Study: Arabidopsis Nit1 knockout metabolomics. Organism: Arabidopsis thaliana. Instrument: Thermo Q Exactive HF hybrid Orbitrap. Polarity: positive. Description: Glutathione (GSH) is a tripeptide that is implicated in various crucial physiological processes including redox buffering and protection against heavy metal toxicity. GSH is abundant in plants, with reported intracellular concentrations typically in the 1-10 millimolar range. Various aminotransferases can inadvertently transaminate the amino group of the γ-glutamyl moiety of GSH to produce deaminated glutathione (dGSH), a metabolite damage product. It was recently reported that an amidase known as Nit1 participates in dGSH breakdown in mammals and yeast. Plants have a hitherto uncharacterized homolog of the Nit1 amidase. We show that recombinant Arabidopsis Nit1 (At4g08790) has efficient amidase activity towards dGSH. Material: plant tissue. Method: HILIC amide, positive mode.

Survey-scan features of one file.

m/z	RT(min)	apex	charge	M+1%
399.1402	5.46	7.1e6	1	15
89.5264	5.46	6.7e6	-	-
147.0442	5.46	5.4e6	1	12
89.5282	5.46	4.3e6	-	-
340.0791	5.46	4.0e6	-	-
91.0543	5.46	3.9e6	1	4
119.0493	5.46	2.9e6	1	7
225.0759	5.46	2.7e6	-	-
499.1056	5.46	2.2e6	1	24
366.1777	5.46	2.1e6	-	-
161.0996	5.46	2.1e6	-	-
175.1483	5.46	1.8e6	-	-
306.1087	5.46	1.6e6	-	-
133.0609	5.46	1.3e6	-	-
307.1767	5.48	7.8e6	1	17
270.1550	5.48	9.2e6	1	11
253.1284	5.48	6.3e6	1	12
126.0663	5.48	1.8e6	-	-
85.0285	5.48	1.6e6	-	-
130.0976	5.48	1.4e6	-	-
457.2071	5.49	2.6e6	1	27
191.1432	5.50	7.0e6	1	14
287.1239	5.50	2.6e6	1	17
414.1618	5.50	1.7e6	1	16
474.2336	5.50	1.3e6	-	-
344.1166	5.51	7.0e6	1	14
118.0652	5.51	2.6e6	1	11
145.0496	5.51	2.3e6	-	-
113.0234	5.51	2.2e6	-	-
229.1073	5.51	1.8e6	-	-
316.1391	5.51	1.5e6	-	-
127.0391	5.51	1.2e6	-	-
441.0998	5.51	1.1e6	-	-
647.2716	5.51	7.8e6	1	43
453.1033	5.51	4.7e6	1	16
146.0635	5.51	4.6e6	1	6
436.0766	5.51	2.1e6	1	15
96.0809	5.52	7.1e6	-	-
406.1712	5.52	1.5e6	1	23
116.1071	5.52	1.4e6	-	-
532.2181	5.52	1.4e6	1	30
89.0727	5.53	4.9e6	-	-
89.0936	5.53	1.3e6	-	-
340.1970	5.53	1.2e6	-	-
148.0791	5.53	4.2e6	-	-
74.0713	5.53	2.4e6	-	-
310.1321	5.53	1.9e6	-	-
307.1227	5.53	1.5e6	-	-
734.3396	5.53	1.3e6	1	42
352.1970	5.54	2.8e6	1	22
407.2027	5.54	2.4e6	-	-
87.8488	5.54	2.1e6	-	-
88.3033	5.54	1.8e6	-	-
275.1968	5.54	1.2e6	-	-
544.2757	5.55	6.3e6	1	29
112.0870	5.56	7.6e6	-	-
127.1231	5.56	4.8e6	1	13
245.1498	5.56	3.2e6	1	11
89.0728	5.56	8.0e6	1	5
159.0514	5.56	1.4e6	-	-
84.0809	5.56	1.4e6	-	-
301.1583	5.57	3.4e6	1	10
89.0945	5.57	2.7e6	-	-
87.0744	5.57	2.5e6	-	-
235.1002	5.57	1.7e6	-	-
322.1686	5.58	6.2e6	1	22
587.2456	5.59	1.8e6	-	-
333.1295	5.59	1.2e6	-	-
129.1023	5.59	2.3e6	-	-
461.1446	5.59	1.2e6	-	-
88.3038	5.60	1.8e6	-	-
131.1009	5.61	9.5e6	-	-
131.0947	5.61	2.0e6	-	-
320.1343	5.61	1.9e6	-	-
614.2447	5.61	1.8e6	1	28
374.0764	5.62	5.4e6	1	14
212.0234	5.62	3.6e6	-	-
297.0584	5.62	2.9e6	-	-
85.0285	5.62	1.6e6	-	-
191.0817	5.62	1.2e6	-	-
466.2934	5.63	4.6e6	1	24
368.1918	5.63	4.5e6	1	16
312.1292	5.63	3.6e6	1	14
229.1073	5.63	3.5e6	1	15
287.1104	5.63	3.2e6	1	20
145.0497	5.63	2.4e6	-	-
491.1667	5.63	1.8e6	1	21
360.1658	5.63	1.4e6	-	-
422.2024	5.63	1.3e6	-	-
406.2076	5.63	1.2e6	-	-
163.0602	5.63	1.1e6	-	-
100.0758	5.64	9.2e6	-	-
179.0739	5.64	2.8e6	-	-
118.0863	5.64	2.5e6	-	-
161.0632	5.64	2.2e6	-	-
424.2181	5.64	1.3e6	-	-
310.1864	5.64	1.2e6	-	-
298.1149	5.64	1.1e6	-	-
219.1528	5.64	6.1e6	1	11
479.1899	5.64	1.3e6	1	28
156.1133	5.65	4.2e6	1	9
452.1301	5.65	1.4e6	1	20
584.2420	5.66	1.7e6	-	-
268.1039	5.67	2.0e6	1	14
430.1570	5.67	1.9e6	1	16
534.2340	5.67	1.3e6	1	25
490.2288	5.67	3.7e6	1	25
187.1555	5.67	2.3e6	1	10
207.1383	5.67	1.5e6	-	-
611.2205	5.67	1.5e6	-	-
338.1236	5.67	1.3e6	-	-
500.1770	5.67	1.2e6	-	-
113.0476	5.68	3.8e6	1	5
224.0911	5.68	2.7e6	-	-
95.0241	5.68	1.4e6	-	-
120.1020	5.69	2.7e6	-	-
568.2508	5.70	6.1e6	1	29
319.1075	5.70	1.4e6	-	-
191.1432	5.70	7.0e6	1	15
439.1967	5.70	4.8e6	1	27
614.2450	5.70	2.9e6	1	33
318.1551	5.70	2.0e6	1	14
133.1013	5.70	1.7e6	1	5
502.2655	5.70	1.2e6	1	28
421.1861	5.70	1.1e6	1	24
250.1288	5.71	5.7e6	1	10
208.0641	5.71	4.9e6	-	-
209.1539	5.71	4.3e6	1	14
237.1124	5.71	3.2e6	1	16
473.2022	5.71	3.1e6	1	26
225.1487	5.71	2.4e6	1	19
516.1805	5.71	1.2e6	1	28
127.0867	5.71	1.2e6	-	-
137.0962	5.71	1.2e6	-	-
522.1823	5.71	1.1e6	1	20
276.1267	5.72	7.5e6	1	12
474.2339	5.72	4.8e6	1	25
267.0835	5.72	2.5e6	1	11
74.0601	5.72	4.2e6	-	-
82.0652	5.73	2.7e6	1	11
130.0686	5.74	1.9e6	-	-
81.0216	5.74	1.3e6	-	-
616.0862	5.75	5.7e6	1	25
114.0374	5.75	4.1e6	1	7
163.0401	5.75	3.8e6	-	-
422.0612	5.75	2.7e6	1	15
294.1008	5.75	2.3e6	1	14
192.0656	5.75	1.6e6	1	8
87.0264	5.75	1.4e6	-	-
504.1572	5.75	1.2e6	1	12
309.0829	5.75	1.2e6	-	-
212.0590	5.75	1.2e6	-	-
422.1661	5.75	5.1e6	1	13
272.1131	5.76	4.0e6	1	13
113.0710	5.77	9.4e6	1	5
595.1664	5.78	1.2e6	-	-
119.0163	5.78	6.4e6	1	5
100.0758	5.79	8.2e6	-	-
170.1177	5.79	1.4e6	1	10
235.1192	5.80	1.9e6	1	11
492.2082	5.80	1.8e6	1	22
388.1606	5.81	7.9e6	1	19
575.5041	5.81	3.9e6	1	43
116.1071	5.81	1.8e6	-	-
850.5448	5.81	1.7e6	-	-
343.0888	5.81	1.5e6	-	-
852.5596	5.81	1.5e6	1	42
399.1195	5.81	1.4e6	1	21
332.2004	5.81	1.3e6	1	16
200.0920	5.81	1.2e6	-	-
573.4883	5.81	4.4e6	1	39
112.0758	5.81	1.3e6	-	-
205.1227	5.82	2.6e6	1	13
302.1238	5.82	2.6e6	-	-
262.1190	5.82	1.9e6	1	17
207.1381	5.82	1.9e6	1	17
298.1499	5.82	1.9e6	-	-
355.1180	5.82	1.8e6	1	24
263.1791	5.82	1.5e6	1	12
490.2289	5.83	8.5e6	1	26
305.0871	5.83	4.5e6	1	12
305.1500	5.83	2.4e6	1	22
143.0340	5.83	2.3e6	-	-
226.1076	5.83	1.9e6	1	12
144.9823	5.83	1.4e6	-	-
265.1186	5.84	4.4e6	1	16
152.0741	5.84	4.3e6	1	7
144.0657	5.84	3.1e6	-	-
339.0715	5.84	2.4e6	-	-
180.0868	5.84	2.3e6	-	-
341.1235	5.84	1.3e6	1	14
161.0922	5.85	9.0e6	1	6
338.1238	5.85	5.0e6	1	16
381.2024	5.85	4.1e6	1	19
500.1766	5.85	3.9e6	-	-
220.1367	5.85	2.8e6	1	12
409.1110	5.85	1.8e6	-	-
468.1505	5.85	1.7e6	-	-
499.1691	5.85	1.4e6	-	-
368.1554	5.85	1.2e6	-	-
130.0653	5.85	1.1e6	-	-
471.1986	5.86	2.7e6	1	30
277.1286	5.86	2.6e6	1	16
422.2025	5.86	2.2e6	1	21
228.0979	5.86	1.5e6	-	-
100.0758	5.86	9.4e6	-	-
104.1071	5.86	5.8e6	-	-
384.1657	5.86	5.5e6	-	-
146.0635	5.86	2.8e6	-	-
382.1898	5.86	2.1e6	-	-
91.0543	5.86	1.9e6	-	-
202.1261	5.86	1.5e6	-	-
366.1763	5.86	1.3e6	-	-
446.1660	5.87	1.7e6	1	28
363.0690	5.88	6.1e6	1	19
703.1490	5.88	2.2e6	1	33
501.1864	5.88	2.0e6	1	28
193.1589	5.88	1.8e6	1	14
698.1936	5.89	9.0e6	1	35
126.0663	5.89	8.2e6	1	7
633.2925	5.89	7.9e6	1	31
175.1483	5.89	5.8e6	1	14
134.0635	5.89	4.8e6	1	6
172.0970	5.89	4.6e6	1	8
147.0442	5.89	3.8e6	-	-
340.0794	5.89	2.9e6	-	-
119.0493	5.89	2.1e6	-	-
254.1249	5.89	1.6e6	-	-
645.2560	5.89	1.6e6	1	31
476.2495	5.89	1.5e6	1	25
296.1165	5.89	1.2e6	-	-
314.0920	5.89	1.2e6	-	-
126.0663	5.91	8.3e6	1	7
175.0392	5.91	7.3e6	-	-
327.1475	5.91	5.1e6	1	13
156.1133	5.91	4.2e6	-	-
379.0430	5.91	2.7e6	1	19
287.0552	5.91	2.5e6	1	18
374.1450	5.91	2.3e6	1	18
342.0907	5.91	1.9e6	-	-
102.0915	5.91	1.7e6	-	-
473.2022	5.91	1.3e6	1	22
433.1134	5.91	7.3e6	1	24
552.2082	5.91	4.9e6	1	29
339.1080	5.91	1.5e6	1	16
367.1688	5.91	1.3e6	1	22
66.1279	5.91	1.2e6	-	-
205.1371	5.91	1.2e6	-	-
305.1501	5.94	1.2e6	-	-
235.1444	5.94	1.2e6	-	-
219.1163	5.95	2.9e6	1	12
193.1415	5.95	1.8e6	-	-
236.1317	5.95	1.8e6	-	-
128.1435	5.95	1.5e6	-	-
96.5746	5.95	1.3e6	-	-
177.1184	5.95	1.2e6	-	-
354.1762	5.96	9.6e6	1	16
476.2496	5.96	1.9e6	-	-
302.1238	5.96	1.2e6	-	-
344.1026	5.96	1.2e6	-	-
381.2023	5.97	3.2e6	1	24
383.1276	5.97	2.9e6	-	-
500.1555	5.97	1.8e6	1	29
245.1862	5.97	1.6e6	-	-
119.0527	5.97	1.4e6	-	-
312.1082	5.98	1.0e7	1	15
221.0845	5.98	3.8e6	1	11
165.0582	5.99	9.5e6	1	7
147.0475	5.99	7.7e6	1	8
496.1058	5.99	4.8e6	1	20
479.0793	5.99	4.4e6	1	19
381.1120	5.99	2.3e6	1	20
478.2130	5.99	1.8e6	-	-
558.1911	5.99	1.6e6	1	27
99.7784	5.99	1.6e6	-	-
366.1011	5.99	1.4e6	-	-
141.0005	6.00	1.9e6	-	-
448.2025	6.00	1.3e6	1	42
355.1867	6.01	8.6e6	1	17
100.0759	6.01	7.4e6	-	-
117.0573	6.01	1.3e6	-	-
461.2386	6.01	1.1e6	-	-
485.1658	6.01	8.9e6	1	25
449.0687	6.01	3.9e6	1	16
483.1219	6.01	3.5e6	1	15
118.0652	6.01	2.2e6	-	-
418.1918	6.01	2.0e6	-	-
189.0482	6.01	1.9e6	-	-
351.1013	6.01	1.6e6	-	-
174.0373	6.01	1.4e6	-	-
470.1449	6.01	1.3e6	1	23
259.1232	6.02	1.0e7	1	17
498.1697	6.02	1.3e6	-	-
377.1458	6.03	4.3e6	1	21
498.0929	6.03	2.6e6	1	21
635.2717	6.04	4.7e6	1	31
328.0886	6.04	4.4e6	1	10
388.1242	6.04	1.4e6	1	8
118.0322	6.04	1.3e6	-	-
418.1361	6.04	1.2e6	-	-
222.0799	6.04	1.1e6	-	-
104.1071	6.04	3.3e6	-	-
130.0500	6.05	2.8e6	-	-
352.1606	6.05	1.7e6	-	-
279.1342	6.06	9.5e6	1	14
507.1478	6.06	3.9e6	1	22
367.1690	6.06	3.5e6	1	27
530.2248	6.06	2.2e6	1	34
141.0869	6.06	2.0e6	1	4
387.1398	6.06	1.9e6	1	18
684.2506	6.06	1.6e6	1	34
234.0987	6.06	1.6e6	1	7
219.1164	6.06	1.3e6	-	-
471.2707	6.06	1.2e6	1	27
132.1020	6.07	1.6e6	-	-
529.2035	6.07	1.5e6	-	-
523.1218	6.07	1.2e6	-	-
243.1455	6.07	1.1e6	-	-
190.0501	6.07	8.1e6	1	11
158.0272	6.07	5.9e6	1	6
216.0856	6.07	5.5e6	-	-
516.1806	6.09	5.5e6	1	29
160.1333	6.09	3.4e6	1	8
132.1020	6.09	2.2e6	-	-
294.1550	6.09	1.3e6	1	13
595.1665	6.09	1.3e6	1	37
309.1006	6.09	1.3e6	1	14
422.2026	6.09	1.2e6	1	7
400.1469	6.09	1.1e6	-	-
148.0606	6.09	1.1e6	-	-
360.1657	6.09	5.0e6	1	19
335.1241	6.09	1.6e6	1	19
522.2915	6.09	1.2e6	1	24
114.0915	6.09	1.2e6	-	-
465.1875	6.10	1.7e6	1	32
568.2607	6.10	1.2e6	1	32
472.1608	6.11	7.1e6	1	28
262.1190	6.11	3.5e6	1	14
418.1362	6.11	2.4e6	1	15
356.1344	6.11	1.4e6	1	16
207.1383	6.11	1.4e6	1	12
473.2021	6.11	1.1e6	-	-
156.1133	6.12	3.9e6	1	9
170.0927	6.12	1.8e6	1	9
581.1805	6.12	1.3e6	1	27
563.1700	6.12	1.3e6	1	34
324.1477	6.12	1.3e6	-	-
342.1351	6.12	1.2e6	-	-
174.1370	6.13	3.6e6	1	5
114.0915	6.13	2.0e6	-	-
340.1430	6.13	1.6e6	1	18
481.2047	6.13	1.1e6	-	-
501.1873	6.13	1.1e6	-	-
490.2288	6.13	2.6e6	1	23
333.1560	6.13	2.2e6	1	15
487.1929	6.13	1.5e6	-	-
323.1176	6.13	1.3e6	-	-
502.1714	6.14	6.2e6	1	27
118.0976	6.14	1.7e6	-	-
532.2509	6.14	1.6e6	1	22
347.1241	6.14	1.2e6	1	18
76.0758	6.15	7.4e6	-	-
561.2197	6.15	5.3e6	1	28
104.1071	6.15	2.6e6	-	-
566.2449	6.15	1.7e6	1	27
153.0409	6.15	1.7e6	-	-
328.1368	6.15	1.5e6	-	-
462.1399	6.16	1.4e6	1	24
61.0593	6.16	1.1e6	-	-
118.0863	6.16	1.6e6	-	-
417.1330	6.16	1.5e6	-	-
497.0899	6.16	1.2e6	1	25
120.1020	6.17	3.4e6	-	-
200.0919	6.17	1.2e6	1	10
270.1549	6.18	1.1e6	-	-
240.1015	6.19	9.6e6	-	-
241.1217	6.19	7.1e6	1	7
118.0652	6.19	2.0e6	-	-
413.1028	6.19	1.6e6	-	-
315.1587	6.19	1.4e6	-	-
218.0458	6.19	1.3e6	-	-
608.1592	6.19	1.1e6	-	-
374.1449	6.19	7.1e6	1	17
422.1626	6.19	3.6e6	-	-
234.0199	6.19	1.8e6	-	-
256.1391	6.20	2.0e6	-	-
239.1126	6.20	1.2e6	-	-
192.7552	6.21	3.6e6	-	-
381.8461	6.21	2.5e6	-	-
196.0472	6.22	6.8e6	-	-
395.1227	6.22	3.3e6	-	-
86.0603	6.22	1.7e6	-	-
65.1302	6.22	1.7e6	-	-
67.2065	6.22	1.1e6	-	-
195.3121	6.23	6.7e6	-	-
196.8202	6.23	6.6e6	-	-
393.2531	6.23	3.8e6	-	-
389.0051	6.23	3.6e6	-	-
98.0308	6.23	2.5e6	-	-
781.2337	6.23	1.8e6	-	-
